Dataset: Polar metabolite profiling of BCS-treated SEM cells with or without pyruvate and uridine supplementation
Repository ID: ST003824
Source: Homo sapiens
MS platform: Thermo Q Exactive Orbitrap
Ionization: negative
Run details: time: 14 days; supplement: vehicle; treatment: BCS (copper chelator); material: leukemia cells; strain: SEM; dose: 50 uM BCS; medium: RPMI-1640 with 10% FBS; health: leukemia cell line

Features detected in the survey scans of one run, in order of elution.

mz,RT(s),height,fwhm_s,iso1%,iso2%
231.051,512,1.2e5,9,-,-
372.971,512,8.5e4,13,-,-
165.020,512,3.7e5,41,-,-
136.004,512,1.9e5,17,-,-
348.057,512,1.9e5,26,-,-
123.015,512,1.8e5,32,-,-
244.046,512,1.1e5,11,-,-
546.958,512,8.8e4,8,16,-
155.071,512,8.3e4,24,-,-
133.014,512,8.2e4,23,-,-
562.954,512,7.9e4,9,-,-
124.988,512,7.1e4,11,-,-
291.993,512,6.4e4,12,-,-
506.981,512,6.3e4,11,-,-
297.883,512,5.7e4,24,-,-
141.980,514,2.1e5,14,-,-
323.062,514,1.8e5,18,-,-
98.025,514,1.3e5,33,-,-
197.977,514,1.1e5,8,-,-
302.958,514,8.6e4,8,-,-
399.042,514,8.3e4,14,-,-
270.011,514,6.1e4,11,-,-
213.150,514,6.1e4,6,-,-
123.902,514,5.8e4,15,-,-
353.994,515,5.8e4,12,-,-
101.061,515,3.4e5,35,-,-
223.028,515,2.8e5,30,-,-
239.060,515,2.5e5,35,-,-
143.071,515,2.4e5,35,-,-
136.040,515,2.0e5,32,-,-
163.062,515,1.2e5,24,-,-
205.160,515,9.6e4,24,-,-
144.111,515,8.6e4,24,-,-
145.123,515,6.2e4,17,-,-
129.056,517,2.6e5,36,-,-
158.127,517,1.2e5,30,-,-
201.113,517,1.0e5,30,-,-
151.004,517,8.7e4,11,-,-
179.056,517,8.7e4,24,-,-
129.030,517,8.3e4,30,-,-
118.030,517,6.6e4,18,-,-
152.981,517,6.3e4,17,-,-
269.212,517,6.1e4,32,-,-
343.029,517,5.6e4,23,-,-
166.054,518,2.9e5,30,-,-
233.030,518,2.3e5,15,-,-
227.202,518,2.3e5,33,-,-
201.052,518,1.6e5,12,-,-
127.999,518,1.5e5,47,-,-
185.155,518,1.5e5,30,-,-
197.994,518,1.2e5,23,-,-
137.024,518,1.1e5,39,-,-
125.024,518,1.0e5,24,-,-
233.067,518,8.0e4,21,-,-
167.038,518,7.9e4,14,-,-
405.028,518,7.7e4,18,-,-
269.248,518,6.7e4,32,-,-
211.134,518,6.1e4,17,-,-
308.099,520,1.1e6,14,-,-
118.051,520,9.2e5,12,-,-
123.061,520,4.8e5,11,-,-
337.059,520,2.7e5,13,-,-
395.064,520,2.6e5,13,-,-
563.949,520,2.6e5,13,24,14
371.020,520,2.5e5,15,24,-
211.001,520,1.9e5,11,-,-
254.015,520,1.4e5,22,-,-
199.991,520,1.1e5,24,-,-
215.056,520,1.1e5,15,-,-
561.970,520,1.0e5,13,-,-
155.035,520,8.8e4,20,-,-
74.025,520,8.0e4,17,-,-
92.025,520,6.7e4,12,-,-
122.033,520,5.9e4,29,-,-
90.971,520,5.9e4,15,-,-
399.096,520,5.7e4,8,-,-
309.064,521,1.9e5,12,-,-
387.078,521,1.3e5,9,7,-
413.076,521,1.1e5,12,-,-
500.125,521,1.1e5,14,25,-
348.074,521,1.0e5,12,-,-
166.040,521,9.7e4,29,-,-
317.049,521,9.2e4,9,-,-
353.071,521,8.8e4,7,-,-
127.040,521,8.1e4,23,-,-
250.144,521,7.8e4,33,-,-
200.174,521,7.4e4,23,-,-
149.034,521,7.4e4,14,-,-
375.078,522,1.1e5,10,-,-
361.039,522,7.3e4,15,-,-
423.039,522,7.0e4,24,-,-
338.078,523,1.3e6,9,-,-
157.123,523,1.2e6,36,-,-
143.108,523,1.0e6,27,-,-
369.085,523,7.9e5,9,15,-
115.040,523,3.3e5,33,-,-
145.051,523,2.0e5,57,-,-
368.089,523,1.9e5,10,-,-
309.102,523,1.5e5,15,-,-
187.098,523,1.2e5,38,-,-
261.149,523,1.2e5,18,-,-
379.050,523,9.5e4,8,-,-
311.062,523,9.2e4,9,-,-
199.098,523,8.2e4,23,-,-
394.067,523,7.0e4,11,-,-
346.993,523,6.5e4,13,-,-
336.062,523,6.5e4,12,-,-
221.082,523,6.4e4,33,-,-
80.965,524,6.6e5,35,-,-
199.170,524,5.0e5,33,-,-
151.040,524,2.7e5,33,-,-
269.014,524,1.6e5,10,-,-
143.035,524,1.6e5,27,-,-
96.977,524,1.4e5,35,-,-
197.978,524,1.1e5,20,-,-
150.002,524,1.1e5,29,-,-
198.986,524,1.0e5,27,-,-
141.092,524,9.0e4,30,-,-
277.974,524,8.7e4,7,-,-
152.035,524,8.0e4,29,-,-
131.071,524,7.3e4,24,-,-
133.087,524,7.1e4,24,-,-
402.014,524,6.9e4,9,-,-
197.913,524,5.8e4,20,-,-
170.028,524,5.6e4,17,-,-
357.068,525,9.1e5,12,13,3
383.064,526,1.3e6,12,16,-
255.992,526,1.2e6,9,9,-
112.988,526,1.1e6,15,-,-
212.002,526,7.4e5,12,-,-
163.074,526,6.6e5,13,-,-
154.062,526,4.4e5,15,-,-
430.009,526,3.9e5,9,15,-
76.970,526,3.8e5,33,-,-
448.019,526,3.7e5,9,22,4
138.015,526,3.4e5,10,-,-
382.067,526,3.3e5,13,-,-
220.179,526,3.1e5,33,-,-
380.065,526,3.1e5,12,-,-
364.069,526,2.8e5,12,-,-
203.020,526,2.6e5,12,-,-
110.025,526,2.1e5,32,-,-
321.047,526,1.8e5,24,-,-
341.079,526,1.5e5,9,-,-
137.007,526,1.3e5,10,-,-
121.012,526,1.1e5,7,-,-
127.076,526,9.5e4,30,-,-
397.081,526,9.0e4,9,-,-
86.025,526,8.5e4,23,-,-
446.003,526,8.5e4,6,-,-
177.041,526,8.3e4,18,-,-
135.045,526,8.2e4,23,-,-
299.044,526,8.2e4,30,-,-
281.015,526,7.1e4,18,-,-
512.991,526,7.0e4,6,-,-
308.068,526,6.7e4,10,-,-
545.080,526,6.4e4,12,-,-
135.032,526,6.1e4,12,-,-
523.098,526,6.0e4,9,-,-
399.023,526,5.8e4,10,-,-
685.137,526,5.7e4,10,-,-
115.076,527,9.3e5,25,7,-
88.040,527,8.2e5,6,-,-
364.056,527,7.3e5,13,-,-
87.045,527,3.6e5,35,-,-
265.056,527,1.7e5,13,-,-
264.160,527,1.4e5,36,-,-
413.057,527,1.3e5,16,-,-
169.087,527,1.1e5,24,-,-
242.176,527,7.0e4,30,-,-
247.046,527,5.8e4,4,-,-
382.080,528,3.9e5,12,-,-
353.054,528,3.0e5,13,-,-
364.992,528,3.0e5,4,-,-
381.085,528,1.3e5,11,-,-
121.029,529,8.7e5,41,-,-
401.058,529,7.5e5,23,12,-
347.026,529,6.0e5,21,12,-
435.078,529,2.2e5,12,16,-
419.068,529,1.8e5,23,-,-
159.066,529,1.4e5,33,-,-
407.063,529,1.4e5,10,-,-
118.041,529,1.2e5,30,-,-
187.061,529,1.1e5,12,-,-
221.030,529,1.0e5,20,-,-
146.025,529,9.3e4,24,-,-
353.090,529,7.7e4,13,-,-
200.986,529,7.3e4,26,-,-
275.093,529,7.3e4,13,-,-
395.046,529,6.9e4,11,-,-
159.103,529,6.7e4,30,-,-
199.134,529,6.6e4,23,-,-
663.154,529,6.0e4,7,-,-
425.086,529,5.9e4,12,-,-
430.112,530,6.4e4,6,-,-
256.096,530,2.2e5,9,-,-
448.122,530,1.3e5,6,10,-
93.019,530,7.9e4,26,-,-
333.077,530,7.7e4,10,-,-
172.025,530,7.4e4,24,-,-
163.113,530,6.1e4,21,-,-
439.149,531,8.8e5,8,-,-
242.080,531,1.2e5,7,-,-
171.006,532,8.3e5,9,-,-
71.014,532,7.0e5,24,-,-
92.047,532,3.0e5,7,-,-
74.991,532,2.1e5,32,-,-
249.150,532,1.3e5,31,-,-
113.061,532,9.5e4,32,-,-
383.986,532,8.8e4,10,-,-
458.902,532,8.3e4,22,-,-
229.083,532,5.9e4,9,-,-
100.004,532,5.7e4,6,-,-
318.096,533,5.0e5,9,13,-
348.062,533,2.8e5,6,-,-
341.073,533,2.2e5,6,14,-
389.034,533,1.0e5,4,-,-
506.096,533,9.1e4,6,-,-
119.035,533,1.3e6,10,-,-
129.092,533,4.2e5,33,-,-
390.049,533,4.1e5,6,-,-
148.033,533,3.2e5,30,-,-
374.053,533,3.0e5,6,-,-
440.152,533,2.6e5,9,-,-
390.036,533,2.5e5,12,-,-
339.057,533,2.3e5,6,-,-
116.983,533,2.1e5,6,-,-
432.025,533,2.0e5,6,23,-
281.249,533,1.6e5,15,-,-
278.998,533,1.5e5,4,-,-
409.008,533,1.3e5,6,-,-
389.053,533,1.2e5,6,-,-
235.170,533,1.1e5,30,-,-
347.043,533,1.1e5,4,-,-
327.034,533,1.1e5,4,-,-
249.170,533,8.8e4,7,-,-
336.328,533,8.8e4,4,-,-
234.158,533,7.4e4,4,-,-
405.048,533,7.3e4,7,-,-
363.074,533,7.2e4,3,-,-
429.050,533,6.9e4,4,-,-
471.026,533,6.8e4,4,-,-
241.181,533,6.7e4,4,-,-
529.084,533,6.5e4,4,-,-
238.978,533,6.3e4,7,-,-
431.031,533,6.1e4,3,-,-
371.084,533,5.9e4,4,-,-
346.047,533,5.9e4,4,-,-
391.033,534,8.4e5,15,-,-
361.023,534,1.4e5,6,-,-
615.183,534,1.2e5,7,24,-
369.004,534,8.4e4,10,-,-
438.022,534,6.4e4,7,-,-
356.030,534,6.0e4,9,-,-
374.042,535,1.3e6,13,-,-
432.128,535,6.3e5,7,11,-
392.052,535,4.5e5,6,-,-
245.030,535,3.9e5,12,-,-
218.031,535,3.3e5,13,-,-
357.027,535,3.0e5,7,-,-
325.184,535,2.8e5,4,21,-
331.555,535,2.6e5,6,-,-
265.020,535,1.5e5,4,-,-
339.200,535,1.3e5,4,-,-
321.014,535,1.3e5,4,-,-
241.217,535,1.2e5,35,-,-
390.997,535,1.1e5,4,-,-
263.002,535,1.1e5,9,-,-
488.205,535,9.9e4,3,-,-
459.090,535,9.3e4,6,-,-
608.160,536,2.2e5,7,20,-
557.144,536,7.6e4,7,-,-
607.940,536,7.2e4,13,-,-
256.236,536,4.1e5,34,-,-
381.981,536,2.1e5,9,-,-
487.201,537,1.1e5,34,-,-
343.043,537,8.6e4,11,-,-
361.047,538,1.3e6,8,-,-
126.003,538,8.5e5,10,-,-
456.086,538,6.4e5,17,-,-
454.156,538,2.8e5,7,-,-
381.110,538,2.6e5,7,-,-
489.068,539,1.0e5,13,26,-
515.231,539,5.8e4,10,-,-
353.993,539,1.2e6,9,8,-
182.009,539,9.3e5,9,-,-
249.022,539,4.8e5,7,-,-
499.050,539,4.4e5,4,5,9
366.040,539,3.7e5,4,-,-
419.010,539,3.4e5,4,-,-
624.069,540,6.8e4,7,-,-
229.976,541,1.3e6,18,-,-
521.035,541,3.3e5,4,-,-
457.089,541,2.9e5,4,-,-
498.042,542,6.2e4,16,-,-
131.035,542,1.3e6,29,-,-
322.021,542,6.8e5,15,6,-
271.004,544,9.3e5,10,-,-
80.965,544,4.5e5,6,-,-
417.045,545,7.0e4,12,-,-
157.014,545,9.0e5,29,-,-
351.103,546,2.7e5,26,14,-
471.070,546,1.3e5,9,-,-
117.008,546,1.0e6,9,-,-
73.029,546,8.7e5,25,-,-
376.005,546,5.2e5,13,13,-
543.060,546,3.2e5,6,-,-
351.022,548,2.1e5,9,-,-
394.018,548,1.0e5,28,-,-
501.216,548,9.3e4,31,-,-
358.996,548,8.6e4,7,-,-
392.064,548,7.5e4,18,-,-
347.061,548,6.6e4,10,-,-
534.077,548,6.0e4,34,-,-
351.012,549,2.6e5,26,16,-
478.068,549,7.6e4,21,-,-
544.068,549,7.4e4,13,-,-
522.087,549,1.3e6,9,35,-
346.057,549,1.2e6,10,-,-
533.059,549,4.7e5,13,-,-
293.175,549,4.3e5,4,-,-
437.020,549,3.9e5,37,-,-
334.076,551,1.1e6,37,-,-
393.013,551,1.0e6,15,-,-
226.018,551,3.7e5,4,-,-
322.980,551,3.3e5,6,-,-
541.022,552,8.3e4,10,-,-
566.042,552,6.7e4,26,-,-
257.981,552,5.8e5,6,-,-
350.049,552,5.3e5,4,-,-
234.992,552,4.9e5,15,5,-
426.936,552,3.0e5,4,-,-
306.985,554,1.3e6,4,-,-
364.991,554,7.7e5,6,-,-
570.998,554,7.1e5,4,-,-
390.017,554,3.0e5,4,-,-
662.104,555,2.2e5,12,27,14
390.079,555,8.5e4,9,-,-
332.076,555,8.2e5,44,-,-
549.058,555,7.0e5,22,51,-
333.068,555,6.0e5,4,-,-
565.037,555,5.4e5,24,-,-
389.013,557,9.6e5,21,-,-
540.053,557,3.2e5,7,9,-
170.009,558,8.6e5,6,-,-
272.089,560,5.8e5,50,-,-
339.960,560,2.7e5,9,-,-
571.054,560,2.3e5,19,-,-
563.986,560,2.1e5,4,-,-
436.025,561,2.2e5,4,-,-
535.075,562,2.7e5,32,-,-
358.996,562,8.5e4,9,-,-
131.046,563,6.6e5,12,-,-
143.071,563,3.2e5,22,-,-
362.051,563,3.1e5,4,-,-
345.058,563,2.1e5,12,-,-
557.060,563,2.1e5,7,-,-
372.031,563,1.9e5,4,-,-
346.040,563,1.8e5,4,-,-
379.070,563,1.8e5,4,-,-
570.998,564,7.4e5,6,-,-
254.991,564,7.3e5,6,3,-
72.993,564,2.4e5,4,-,-
298.047,564,2.0e5,6,-,-
302.052,564,1.9e5,4,-,-
353.009,564,1.5e5,12,-,-
529.085,564,1.4e5,21,-,-
391.033,565,1.3e6,20,-,-
573.032,566,1.2e6,9,17,8
277.056,566,5.7e5,24,-,-
197.007,566,3.8e5,7,-,-
139.023,566,2.7e5,34,-,-
389.034,566,2.2e5,11,-,-
551.068,566,1.8e5,25,15,-
542.063,566,1.5e5,3,-,-
595.011,566,1.2e5,7,-,-
297.153,566,1.2e5,4,-,-
663.151,566,9.7e4,3,-,-
390.036,567,4.3e5,16,-,-
323.062,567,3.4e5,19,-,-
408.060,567,2.6e5,13,-,-
235.170,567,1.8e5,15,-,-
169.087,567,1.7e5,25,-,-
275.013,567,1.3e5,13,-,-
315.012,567,1.2e5,6,-,-
243.062,567,1.0e5,7,-,-
251.041,567,9.6e4,4,-,-
224.028,567,9.3e4,4,-,-
407.064,567,9.0e4,5,-,-
330.980,567,8.7e4,4,-,-
231.972,567,8.0e4,4,-,-
537.072,567,7.3e4,4,-,-
241.145,567,7.1e4,4,-,-
307.212,567,6.8e4,4,-,-
322.981,567,6.8e4,4,-,-
372.067,567,6.7e4,74,-,-
306.986,568,1.3e6,3,-,-
257.981,568,9.9e5,3,-,-
570.999,568,6.2e5,3,-,-
426.938,568,1.8e5,4,-,-
